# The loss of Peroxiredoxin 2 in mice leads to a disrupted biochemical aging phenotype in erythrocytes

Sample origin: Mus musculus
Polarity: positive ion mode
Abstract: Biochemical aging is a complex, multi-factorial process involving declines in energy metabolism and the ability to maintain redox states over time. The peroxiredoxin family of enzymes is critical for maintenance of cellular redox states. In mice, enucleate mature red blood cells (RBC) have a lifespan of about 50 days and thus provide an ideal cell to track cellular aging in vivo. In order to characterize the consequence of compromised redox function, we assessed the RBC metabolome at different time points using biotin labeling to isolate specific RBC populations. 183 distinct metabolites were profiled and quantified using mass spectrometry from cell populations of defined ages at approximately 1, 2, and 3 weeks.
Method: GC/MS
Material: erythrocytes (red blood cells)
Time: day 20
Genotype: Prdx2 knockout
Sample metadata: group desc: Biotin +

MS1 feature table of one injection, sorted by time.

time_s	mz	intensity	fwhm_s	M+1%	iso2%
861	96.9	9.6e4	1	-	-
862	221.4	8.8e4	1	-	-
862	204.9	1.3e5	3	-	-
862	132.3	9.1e4	3	-	-
862	356.2	6.1e4	3	-	-
863	96.5	1.0e5	2	-	-
863	328.2	6.8e4	3	-	-
863	265.2	7.0e4	1	-	-
863	103.1	5.8e4	1	-	-
863	72.3	1.8e5	2	-	-
863	342.1	1.3e5	4	-	-
864	315.3	1.4e5	1	34	-
864	192.1	9.2e4	4	-	-
864	169.2	8.6e4	1	-	-
864	324.6	8.6e4	4	-	-
864	230.2	5.9e4	2	-	-
864	429.1	1.3e5	13	-	-
864	168.9	1.3e5	2	-	-
864	298.7	6.1e4	2	-	-
864	71.2	5.9e4	2	-	-
864	357.0	5.7e4	1	-	-
864	95.1	6.2e4	2	-	-
864	313.1	5.8e4	2	-	-
864	135.1	8.5e4	3	-	-
864	401.1	6.4e4	2	-	-
865	355.1	1.8e5	5	-	-
865	279.6	7.5e4	4	-	-
865	162.9	5.8e4	3	-	-
865	340.0	5.7e4	3	-	-
865	77.0	7.3e4	10	-	-
865	117.3	6.6e4	1	-	-
866	115.0	6.8e4	1	-	-
866	267.1	1.4e5	8	27	-
866	340.6	1.0e5	1	-	-
866	204.9	9.1e4	1	-	-
866	194.2	5.9e4	1	-	-
866	57.2	5.8e4	2	-	-
866	193.1	1.9e5	4	-	-
866	415.2	7.4e4	2	-	-
866	280.2	6.3e4	2	-	-
